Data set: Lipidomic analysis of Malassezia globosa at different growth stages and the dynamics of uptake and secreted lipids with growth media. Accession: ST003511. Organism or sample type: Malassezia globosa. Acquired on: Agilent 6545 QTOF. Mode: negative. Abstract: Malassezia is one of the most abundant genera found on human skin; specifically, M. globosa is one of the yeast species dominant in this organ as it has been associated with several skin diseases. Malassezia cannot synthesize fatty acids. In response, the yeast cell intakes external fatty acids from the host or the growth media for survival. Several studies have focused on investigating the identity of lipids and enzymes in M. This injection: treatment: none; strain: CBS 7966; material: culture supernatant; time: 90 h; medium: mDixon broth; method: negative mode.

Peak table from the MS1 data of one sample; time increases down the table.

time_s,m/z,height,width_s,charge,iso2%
122,1209.857,1.3e3,4,1,40
122,1252.864,1.2e3,4,-,-
122,845.501,1.2e3,3,1,49
122,449.327,1.1e3,3,-,-
122,395.264,1.1e3,5,-,-
122,576.305,9.9e2,3,-,-
122,353.202,2.6e3,5,-,-
122,1182.862,2.4e3,3,-,-
122,498.290,2.3e3,5,1,-
122,1213.819,2.2e3,4,1,40
122,853.580,2.2e3,3,-,-
122,504.301,1.9e3,4,-,-
122,555.298,1.8e3,3,-,-
122,321.212,1.8e3,4,-,-
122,577.303,1.5e3,4,-,-
122,460.278,1.4e3,4,-,-
122,831.559,1.4e3,4,1,-
122,554.300,1.3e3,4,-,-
122,448.308,1.3e3,4,-,-
122,1312.286,1.1e3,3,1,-
122,548.308,1.1e3,4,-,-
122,388.513,1.1e3,3,-,-
122,397.228,1.6e3,5,-,-
122,511.297,1.4e3,2,-,-
122,799.574,1.3e3,3,-,-
122,667.463,1.2e3,4,-,-
122,473.269,1.2e3,5,-,-
122,388.459,1.2e3,3,-,-
122,485.280,1.1e3,4,-,-
122,835.573,1.0e3,4,-,-
122,1245.834,1.0e3,4,-,-
122,527.151,9.9e2,6,-,-
123,838.585,2.8e3,3,1,-
123,791.567,2.3e3,4,-,-
123,1219.835,1.7e3,4,1,-
123,123.012,1.7e3,4,-,-
123,327.185,1.6e3,4,-,-
123,527.301,1.5e3,5,1,65
123,491.211,1.4e3,4,-,-
123,1254.865,1.4e3,4,-,-
123,524.291,1.1e3,5,-,-
123,323.169,1.0e3,3,-,-
123,459.274,2.3e3,6,-,-
123,457.274,2.1e3,5,-,-
123,525.289,1.5e3,4,-,-
123,368.246,1.4e3,3,-,-
123,461.292,1.3e3,3,-,-
123,689.448,1.3e3,5,1,-
123,441.256,1.2e3,5,-,-
123,157.015,1.2e3,8,-,-
123,497.291,1.2e3,7,-,-
123,529.150,1.2e3,5,-,-
123,395.299,1.1e3,5,-,-
123,878.583,1.0e3,4,-,-
123,525.155,9.6e2,6,-,-
123,303.201,1.9e3,5,-,-
123,526.301,1.4e3,4,-,-
123,849.571,1.3e3,5,-,-
123,239.095,1.2e3,2,-,-
123,881.576,1.2e3,4,1,-
123,541.300,1.0e3,8,-,-
123,132.923,1.0e3,4,-,-
123,733.498,9.6e2,4,-,-
124,1628.093,1.1e3,5,1,-
124,449.246,1.8e3,2,-,-
124,369.266,1.7e3,3,-,-
125,772.486,1.3e3,2,-,-
125,523.305,2.8e3,2,1,-
125,109.041,2.2e3,7,-,-
125,343.287,1.8e3,3,1,-
125,496.286,1.8e3,2,-,-
125,107.025,1.5e3,4,-,-
125,119.025,1.2e3,4,-,-
125,121.040,1.0e3,2,-,-
126,493.294,1.3e3,3,-,-
126,574.302,1.1e3,3,1,-
128,175.022,1.0e3,2,-,-
130,447.312,2.2e3,3,-,-
130,431.301,2.6e3,7,-,-
130,389.272,1.2e3,5,-,-
131,163.907,1.1e3,5,-,-
131,132.013,1.7e3,5,-,-
132,130.017,2.5e3,7,-,-
132,119.026,1.2e3,2,-,-
133,221.023,9.8e2,2,-,-
134,221.800,1.4e3,7,-,-
135,146.965,1.2e3,5,-,-
135,359.243,1.1e3,4,-,-
136,449.328,1.8e3,4,1,-
136,146.908,9.7e2,2,-,-
136,223.020,9.6e2,4,-,-
137,353.202,1.2e3,4,-,-
139,106.041,1.1e3,4,-,-
142,119.025,1.1e3,2,-,-
143,105.018,1.2e3,3,-,-
144,1053.868,1.3e3,16,-,-
145,167.836,1.7e3,19,-,-
145,116.934,9.7e2,3,-,-
146,271.229,1.7e3,4,-,-
146,180.924,1.5e3,4,-,-
146,243.198,2.0e3,3,-,-
147,419.282,2.0e3,3,-,-
147,114.936,1.1e3,8,-,-
147,417.266,1.5e3,4,-,-
147,221.024,1.1e3,8,-,-
148,295.229,1.8e3,5,-,-
149,133.009,2.4e3,3,-,-
149,129.021,1.0e3,6,-,-
150,397.228,1.4e3,2,-,-
150,334.240,1.5e3,3,-,-
151,247.024,1.0e3,3,-,-
151,293.180,2.2e3,4,-,-
151,155.874,1.3e3,12,-,-
152,119.025,1.7e3,1,-,-
153,175.003,1.2e3,3,-,-
153,202.019,1.7e3,8,-,-
154,838.585,1.0e3,4,1,-
154,419.282,2.1e3,4,1,-
155,132.013,2.1e3,12,-,-
155,175.021,1.1e3,5,-,-
157,119.025,1.3e3,1,-,-
157,163.908,9.6e2,11,-,-
158,157.872,1.1e3,3,-,-
158,1055.866,1.2e3,12,-,-
159,177.017,1.2e3,9,-,-
160,203.017,1.9e3,11,-,-
161,176.020,1.2e3,6,-,-
161,243.197,1.6e3,3,-,-
161,175.022,1.6e3,3,-,-
161,134.877,1.0e3,18,-,-
162,223.798,1.7e3,13,-,-
162,969.007,9.8e2,3,-,-
162,299.224,9.8e2,4,-,-
162,298.241,1.3e3,5,-,-
163,251.203,2.0e3,5,-,-
163,360.256,1.5e3,3,-,-
163,855.583,1.4e3,4,-,-
163,225.796,1.1e3,4,-,-
163,105.017,9.4e2,6,-,-
164,293.213,1.5e3,3,-,-
164,854.581,2.4e3,4,-,-
164,295.230,1.3e3,4,-,-
165,127.897,9.7e2,5,-,-
166,109.041,1.8e3,2,-,-
166,219.029,1.0e3,2,-,-
171,447.277,1.4e3,4,-,-
171,493.282,1.0e3,2,-,-
172,265.149,1.7e3,4,-,-
172,535.289,1.7e3,4,-,-
172,487.269,1.6e3,4,-,-
172,462.292,1.4e3,3,-,-
172,293.212,1.1e3,2,-,-
172,533.276,1.9e3,4,-,-
172,580.123,1.6e3,4,1,96
172,506.299,1.2e3,4,-,-
172,561.287,1.0e3,3,-,-
172,534.292,1.0e3,4,-,-
173,384.256,2.6e3,3,-,-
173,420.324,2.4e3,4,1,-
173,482.277,1.7e3,2,-,-
173,533.292,1.6e3,4,-,-
173,861.550,1.6e3,3,1,-
173,718.531,1.5e3,2,1,-
173,421.228,1.4e3,4,-,-
173,865.565,1.4e3,3,1,-
173,269.213,1.3e3,4,-,-
173,577.285,9.5e2,3,-,-
173,507.295,2.1e3,3,1,45
173,146.965,1.0e3,6,-,-
173,293.178,1.7e3,4,-,-
174,385.259,1.1e3,3,-,-
174,297.245,2.3e3,4,-,-
174,107.025,1.4e3,5,-,-
174,113.004,9.9e2,4,-,-
175,339.328,1.1e3,7,-,-
177,130.017,2.3e3,3,-,-
177,221.024,1.4e3,4,-,-
178,219.030,9.9e2,7,-,-
178,218.032,1.2e3,2,-,-
178,129.020,1.1e3,4,-,-
178,119.025,1.3e3,2,-,-
179,146.909,1.1e3,1,-,-
179,797.559,1.4e3,5,1,-
180,116.026,1.6e3,2,-,-
180,404.243,9.5e2,4,-,-
181,293.176,1.2e3,2,-,-
181,248.024,1.1e3,4,-,-
181,497.097,9.9e2,4,-,-
183,369.276,1.5e3,2,-,-
184,247.025,1.0e3,6,-,-
185,854.579,1.7e3,4,1,-
185,342.266,1.5e3,4,1,-
187,797.560,1.0e3,3,1,-
187,249.021,1.2e3,6,-,-
187,201.023,1.5e3,2,-,-
188,269.213,9.7e2,2,-,-
189,161.004,1.1e3,7,-,-
189,293.179,1.0e3,9,-,-
190,257.213,1.5e3,4,-,-
190,179.014,9.5e2,4,-,-
192,175.003,9.7e2,5,-,-
192,167.836,1.8e3,3,-,-
192,112.007,9.8e2,2,-,-
194,247.024,1.0e3,3,-,-
194,1053.868,1.1e3,18,-,-
197,121.041,9.9e2,6,-,-
198,109.041,1.7e3,2,-,-
198,179.014,1.0e3,5,-,-
199,387.275,1.9e3,3,-,-
200,248.024,1.1e3,4,-,-
200,291.198,2.6e3,3,1,-
201,337.207,1.4e3,4,-,-
201,219.028,1.1e3,4,-,-
201,221.024,1.0e3,11,-,-
201,175.022,1.2e3,8,-,-
202,983.995,1.1e3,3,-,-
202,295.229,2.4e3,6,1,-
203,174.828,1.6e3,2,-,-
205,1055.866,1.1e3,17,-,-
205,249.020,1.4e3,3,-,-
205,219.030,1.1e3,3,-,-
206,375.291,1.4e3,4,1,-
207,175.003,1.1e3,3,-,-
208,218.032,9.7e2,4,-,-
209,220.027,1.1e3,12,-,-
209,297.245,9.9e2,7,-,-
210,395.294,1.1e3,4,-,-
212,116.026,1.5e3,3,-,-
212,121.041,9.9e2,4,-,-
213,368.283,9.4e2,4,-,-
213,171.832,2.0e3,8,-,-
213,312.256,1.2e3,5,-,-
214,219.030,1.1e3,2,-,-
214,233.009,1.0e3,19,-,-
215,435.313,2.8e3,4,1,-
216,114.936,1.1e3,7,-,-
217,350.271,1.0e3,4,-,-
218,161.004,1.0e3,3,-,-
218,174.007,1.0e3,3,-,-
218,113.003,1.0e3,3,-,-
219,218.031,1.0e3,3,-,-
220,362.271,2.7e3,4,1,-
220,130.996,1.2e3,2,-,-
220,180.923,1.1e3,2,-,-
221,175.023,9.5e2,2,-,-
223,295.228,2.2e3,3,1,-
223,955.972,1.7e3,2,-,-
223,380.243,1.8e3,4,-,-
224,348.232,2.2e3,4,-,-
224,426.266,1.7e3,4,-,-
225,375.251,2.7e3,3,1,-
225,400.270,2.5e3,4,-,-
225,268.265,2.2e3,3,-,-
225,425.270,1.4e3,2,-,-
225,139.007,1.2e3,2,-,-
225,339.201,2.7e3,6,-,-
225,311.170,2.6e3,4,-,-
225,473.097,1.8e3,4,1,90
225,647.501,1.6e3,3,1,-
225,397.234,1.5e3,6,-,-
225,313.292,1.0e3,4,-,-
225,470.273,9.6e2,5,1,-
225,337.256,9.9e2,3,-,-
225,446.271,9.6e2,2,-,-
226,426.249,1.9e3,4,-,-
226,451.309,1.8e3,4,1,-
226,107.025,1.7e3,3,-,-
226,565.303,1.0e3,3,1,-
226,399.272,1.6e3,5,-,-
226,119.025,1.3e3,3,-,-
226,293.179,1.1e3,3,-,-
227,109.041,1.4e3,11,-,-
229,201.023,1.3e3,4,-,-
229,381.233,1.1e3,4,-,-
230,220.027,1.1e3,10,-,-
231,246.026,1.1e3,5,-,-
232,178.017,1.1e3,2,-,-
233,409.308,9.9e2,3,-,-
234,180.923,1.2e3,6,-,-
235,107.025,1.6e3,4,-,-
235,247.024,1.2e3,2,-,-
236,146.965,1.1e3,7,-,-
237,264.966,9.9e2,10,-,-
238,167.836,2.0e3,5,-,-
239,1055.866,9.8e2,7,-,-
239,879.613,1.5e3,3,1,-
239,161.005,1.2e3,2,-,-
241,299.260,2.2e3,3,1,-
243,473.284,1.2e3,3,-,-
245,129.021,1.2e3,4,-,-
246,343.231,1.3e3,5,-,-
246,385.241,1.7e3,5,1,-
246,297.225,1.5e3,3,-,-
246,104.997,1.1e3,4,-,-
247,116.026,1.2e3,7,-,-
247,384.244,1.0e3,5,-,-
247,187.004,1.3e3,5,-,-
248,387.237,1.0e3,5,-,-
250,176.020,1.3e3,7,-,-
251,175.003,1.1e3,5,-,-
252,221.800,1.2e3,2,-,-
252,163.909,1.1e3,2,-,-
253,315.255,1.9e3,5,1,-
254,297.244,1.0e3,8,-,-
255,699.531,1.5e3,3,-,-
255,299.204,1.4e3,1,-,-
255,452.282,1.3e3,4,-,-
255,451.286,1.0e3,4,-,-
255,401.268,2.3e3,3,1,-
255,364.268,1.9e3,3,-,-
255,423.249,1.7e3,3,-,-
255,406.260,1.4e3,5,-,-
255,374.248,1.3e3,4,-,-
255,294.281,9.5e2,6,-,-
255,677.550,2.7e3,3,1,-
256,426.286,2.2e3,4,1,-
256,382.279,2.2e3,3,1,18
256,499.113,2.2e3,4,1,68
256,130.000,1.2e3,2,-,-
257,269.213,1.0e3,5,-,-
259,113.003,1.0e3,10,-,-
261,175.022,1.2e3,3,-,-
261,177.017,1.1e3,4,-,-
261,106.041,1.1e3,3,-,-
262,161.004,1.0e3,1,-,-
262,403.308,1.2e3,5,-,-
264,447.334,1.2e3,4,1,-
264,201.023,1.3e3,5,-,-
265,219.030,1.6e3,2,-,-
266,327.274,1.1e3,4,-,-
266,174.025,1.0e3,3,-,-
266,130.041,9.6e2,1,-,-
266,1053.868,9.6e2,5,-,-
268,146.966,1.0e3,2,-,-
269,220.027,1.6e3,2,-,-
269,149.004,9.7e2,8,-,-
273,130.997,1.7e3,6,-,-
276,839.589,1.9e3,4,-,-
277,369.246,1.2e3,5,-,-
278,112.006,9.5e2,2,-,-
278,174.007,1.1e3,7,-,-
279,121.041,1.0e3,9,-,-
279,116.025,1.2e3,3,-,-
280,223.798,1.8e3,3,-,-
280,169.834,2.7e3,6,-,-
281,220.026,9.4e2,3,-,-
284,157.872,1.0e3,6,-,-
288,155.874,1.2e3,4,-,-
290,116.025,1.7e3,4,-,-
290,1295.796,9.7e2,32,-,-
291,119.025,1.1e3,7,-,-
291,218.031,1.1e3,3,-,-
297,1251.770,1.1e3,10,-,-
297,157.871,1.2e3,3,-,-
298,155.874,1.4e3,7,-,-
298,186.007,9.4e2,4,-,-
298,838.585,2.1e3,3,1,19
299,352.287,2.3e3,4,-,-
299,247.025,1.3e3,2,-,-
299,219.031,1.1e3,6,-,-
300,414.303,1.6e3,3,-,-
301,284.269,9.6e2,5,-,-
306,298.248,1.1e3,4,-,-
309,838.586,1.0e3,4,1,-
311,163.908,1.1e3,4,-,-
311,201.022,1.8e3,4,-,-
311,171.832,1.5e3,6,-,-
311,232.013,1.0e3,7,-,-
312,285.245,2.6e3,5,1,-
312,175.003,1.7e3,2,-,-
314,115.920,9.8e2,2,-,-
314,107.025,1.3e3,7,-,-
314,160.008,9.8e2,2,-,-
314,247.025,1.0e3,11,-,-
315,132.013,1.8e3,3,-,-
315,219.029,1.2e3,12,-,-
316,799.565,1.1e3,3,-,-
317,105.017,1.1e3,16,-,-
318,133.010,1.9e3,12,-,-
318,174.025,1.3e3,12,-,-
320,220.027,1.2e3,9,-,-
321,249.021,1.5e3,13,-,-
321,149.004,1.0e3,2,-,-
322,174.007,1.5e3,3,-,-
324,232.013,1.1e3,3,-,-
327,221.024,1.1e3,7,-,-
327,182.988,1.5e3,15,-,-
327,176.020,1.1e3,11,-,-
328,245.029,1.0e3,3,-,-
330,277.218,2.3e3,5,-,-
330,109.041,1.3e3,5,-,-
331,278.222,9.5e2,3,-,-
332,119.025,1.2e3,5,-,-
336,104.997,1.0e3,5,-,-
340,129.020,1.3e3,3,-,-
340,231.012,1.1e3,3,-,-
344,177.016,1.2e3,4,-,-
345,174.024,1.4e3,3,-,-
346,255.234,1.2e3,4,1,-
346,227.202,1.8e3,4,-,-
